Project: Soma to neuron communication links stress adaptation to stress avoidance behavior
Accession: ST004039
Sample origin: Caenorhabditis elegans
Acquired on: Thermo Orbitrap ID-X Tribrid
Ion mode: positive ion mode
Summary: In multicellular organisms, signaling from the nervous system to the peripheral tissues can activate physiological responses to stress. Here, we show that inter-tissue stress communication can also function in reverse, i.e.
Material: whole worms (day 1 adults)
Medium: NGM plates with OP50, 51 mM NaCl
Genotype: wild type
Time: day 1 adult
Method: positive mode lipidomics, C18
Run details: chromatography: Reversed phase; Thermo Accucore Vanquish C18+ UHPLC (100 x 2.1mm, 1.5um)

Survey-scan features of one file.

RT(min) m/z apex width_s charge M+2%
18.32 760.645 4.2e5 8 - -
18.32 907.259 3.3e5 6 - -
18.32 747.648 2.8e5 9 - -
18.32 826.786 2.2e5 8 - -
18.34 810.754 8.4e5 6 1 -
18.34 781.703 6.6e5 6 - -
18.34 824.770 3.7e5 6 - -
18.34 796.645 3.6e5 8 1 -
18.34 846.661 2.6e5 14 - -
18.37 607.566 1.4e6 6 1 -
18.37 624.593 1.3e6 6 1 -
18.37 790.692 6.1e5 8 - -
18.37 761.641 5.4e5 6 1 -
18.37 714.624 4.2e5 15 - -
18.37 706.632 3.5e5 8 - -
18.37 864.690 3.4e5 6 - -
18.37 589.555 2.5e5 9 - -
18.37 864.728 1.7e5 21 1 -
18.39 829.715 1.8e6 9 1 -
18.39 725.569 5.5e5 6 1 -
18.39 920.709 4.2e5 8 1 -
18.39 629.548 2.5e5 9 - -
18.39 774.637 2.0e5 8 - -
18.42 828.648 4.6e5 8 1 -
18.44 874.732 7.0e5 6 - -
18.44 744.614 6.3e5 6 - -
18.44 902.744 1.8e5 49 - -
18.47 710.629 1.6e6 8 1 -
18.47 752.676 3.5e5 6 - -
18.47 890.744 2.4e5 34 - -
18.50 656.582 6.8e5 6 1 -
18.50 567.571 4.6e5 5 - -
18.50 687.553 3.5e5 6 1 -
18.52 666.603 5.7e5 11 - -
18.52 624.593 5.1e5 8 - -
18.55 684.629 1.0e6 6 1 -
18.55 891.751 5.1e5 11 - -
18.55 712.660 3.7e5 6 - -
18.55 754.707 2.1e5 6 - -
18.57 720.613 1.9e6 8 1 -
18.57 746.629 1.4e6 8 1 -
18.57 688.621 8.4e5 6 - -
18.57 812.655 8.1e5 6 1 -
18.57 758.629 8.1e5 6 1 -
18.57 723.733 4.9e5 5 - -
18.57 878.663 4.5e5 6 1 -
18.57 840.686 4.0e5 5 1 -
18.57 374.254 3.0e5 228 - -
18.60 764.676 1.2e6 6 1 -
18.60 699.553 1.0e6 8 1 -
18.60 735.625 5.3e5 6 - -
18.60 774.660 4.4e5 8 1 -
18.60 650.609 3.9e5 8 1 -
18.60 858.694 3.4e5 9 1 -
18.60 716.634 2.8e5 6 - -
18.60 672.629 2.8e5 5 - -
18.60 633.582 2.4e5 8 - -
18.60 910.691 1.9e5 8 1 -
18.60 786.661 1.8e5 15 - -
18.60 750.661 1.8e5 6 - -
18.62 756.671 1.3e6 6 1 -
18.62 784.702 1.1e6 6 1 -
18.62 856.724 6.6e5 6 1 -
18.62 826.749 4.7e5 6 - -
18.62 878.744 4.6e5 12 1 -
18.62 797.697 2.8e5 5 - -
18.62 840.765 2.1e5 6 - -
18.65 698.666 1.2e6 6 1 -
18.65 710.630 9.7e5 8 1 -
18.65 916.760 3.0e5 24 1 -
18.65 934.724 3.0e5 8 - -
18.67 654.640 1.3e6 8 1 -
18.67 843.731 7.4e5 8 1 -
18.72 872.676 1.1e6 6 1 -
18.75 723.734 1.9e6 6 1 -
18.75 688.621 1.7e6 6 1 -
18.75 658.611 1.3e6 6 1 -
18.75 711.697 1.1e6 6 1 -
18.75 753.744 1.1e6 6 1 -
18.75 694.682 7.5e5 6 1 -
18.75 681.687 7.3e5 6 1 -
18.75 737.749 6.7e5 6 - -
18.75 767.760 4.1e5 6 - -
18.75 831.731 3.7e5 9 1 -
18.75 724.693 3.6e5 6 - -
18.77 936.707 1.2e6 6 1 27
18.77 756.671 1.2e6 8 - -
18.77 784.702 7.6e5 9 - -
18.77 621.582 6.7e5 6 1 -
18.77 816.648 6.5e5 8 1 -
18.77 784.645 6.3e5 12 1 -
18.77 698.629 5.8e5 8 - -
18.77 638.609 4.0e5 9 - -
18.77 964.738 2.2e5 6 - -
18.77 822.660 1.9e5 21 - -
18.80 670.598 1.4e6 6 1 -
18.82 778.692 1.7e6 8 1 -
18.82 713.569 1.2e6 8 1 -
18.82 1030.783 9.2e5 8 1 34
18.82 749.640 7.8e5 8 1 -
18.82 792.707 6.4e5 8 1 -
18.82 936.763 3.2e5 11 1 -
18.82 654.603 3.0e5 20 - -
18.82 680.619 2.1e5 12 - -
18.85 682.598 1.9e6 8 1 -
18.85 1004.768 4.7e5 11 1 -
18.85 842.663 2.0e5 11 - -
18.88 768.723 2.3e6 6 1 -
18.88 739.671 1.1e6 6 1 11
18.88 860.676 9.6e5 6 1 -
18.88 782.738 8.6e5 6 - -
18.88 703.600 6.1e5 6 - -
18.88 681.619 4.4e5 6 - -
18.88 810.660 3.7e5 8 1 -
18.88 436.254 3.1e5 219 - -
18.88 938.780 3.1e5 8 - -
18.88 660.629 2.3e5 6 - -
18.88 896.734 1.8e5 26 1 -
18.90 626.608 2.0e6 6 1 -
18.90 598.577 2.0e6 6 1 -
18.90 581.550 1.8e6 6 1 -
18.90 668.655 1.1e6 6 1 -
18.90 904.760 8.1e5 12 1 -
18.90 603.532 4.5e5 6 - -
18.90 624.593 3.4e5 6 - -
18.90 931.779 2.0e5 38 - -
18.93 638.644 8.5e5 6 - -
18.93 725.648 6.2e5 8 - -
18.95 886.691 1.6e6 8 1 -
18.95 914.720 4.1e5 9 1 -
18.95 880.760 2.5e5 29 1 -
18.95 924.707 2.1e5 8 - -
18.98 772.645 5.2e5 15 1 -
19.00 990.754 2.1e6 5 1 26
19.00 650.645 1.8e6 6 - -
19.00 762.661 1.5e6 6 1 -
19.00 662.644 1.2e6 6 - -
19.00 848.676 4.2e5 15 1 -
19.00 804.707 3.8e5 6 1 -
19.00 788.676 3.2e5 21 - -
19.00 648.629 2.7e5 8 - -
19.00 739.584 2.4e5 9 - -
19.00 899.753 2.4e5 80 - -
19.03 798.660 8.4e5 12 1 -
19.03 967.678 5.9e5 6 - -
19.03 912.765 5.4e5 87 1 -
19.03 761.648 4.4e5 20 - -
19.03 830.663 3.6e5 9 1 -
19.03 494.296 1.9e5 198 - -
19.05 609.582 1.9e6 8 1 -
19.05 700.624 1.7e6 8 1 -
19.05 792.707 1.7e6 8 1 -
19.05 825.686 1.6e6 6 1 22
19.05 1018.783 1.2e6 6 1 24
19.05 712.681 1.0e6 6 - -
19.05 626.608 9.2e5 9 - -
19.05 912.707 8.7e5 11 1 -
19.05 806.723 6.9e5 8 1 -
19.05 727.584 6.5e5 8 1 -
19.05 728.655 6.2e5 8 1 -
19.05 838.682 4.7e5 8 1 -
19.05 872.733 2.8e5 26 1 -
19.05 339.289 2.8e5 9 - -
19.05 1032.800 2.6e5 9 1 -
19.05 803.614 2.4e5 6 - -
19.05 1006.784 1.9e5 11 1 -
19.08 725.749 5.0e5 6 - -
19.08 716.655 3.8e5 6 - -
19.08 668.619 2.9e5 12 - -
19.08 388.233 1.9e5 189 - -
19.10 688.624 9.3e5 6 1 -
19.10 918.775 8.9e5 17 1 -
19.10 766.692 8.6e5 6 1 -
19.10 701.569 4.7e5 8 - -
19.10 892.759 4.2e5 27 1 -
19.10 780.707 4.2e5 8 1 -
19.10 668.655 3.4e5 9 - -
19.10 754.700 2.3e5 6 - -
19.13 864.765 1.5e6 9 1 -
19.13 874.692 1.4e6 9 1 -
19.13 642.603 9.0e5 6 1 -
19.13 836.676 4.9e5 12 1 -
19.13 607.566 4.5e5 6 - -
19.13 647.559 2.7e5 5 - -
19.13 922.749 2.6e5 11 1 -
19.13 903.726 1.9e5 11 - -
19.15 702.637 1.1e6 6 1 -
19.15 812.655 1.0e6 8 1 -
19.15 725.713 8.3e5 6 - -
19.15 628.588 7.6e5 6 - -
19.15 767.760 6.0e5 6 1 -
19.15 781.775 2.6e5 11 - -
19.18 674.645 1.3e6 6 1 -
19.18 760.645 1.0e6 20 - -
19.18 702.676 7.2e5 6 - -
19.18 632.634 5.2e5 11 - -
19.18 684.614 5.0e5 14 - -
19.18 744.723 5.0e5 6 1 -
19.18 737.749 4.2e5 11 1 -
19.18 810.660 4.1e5 8 1 -
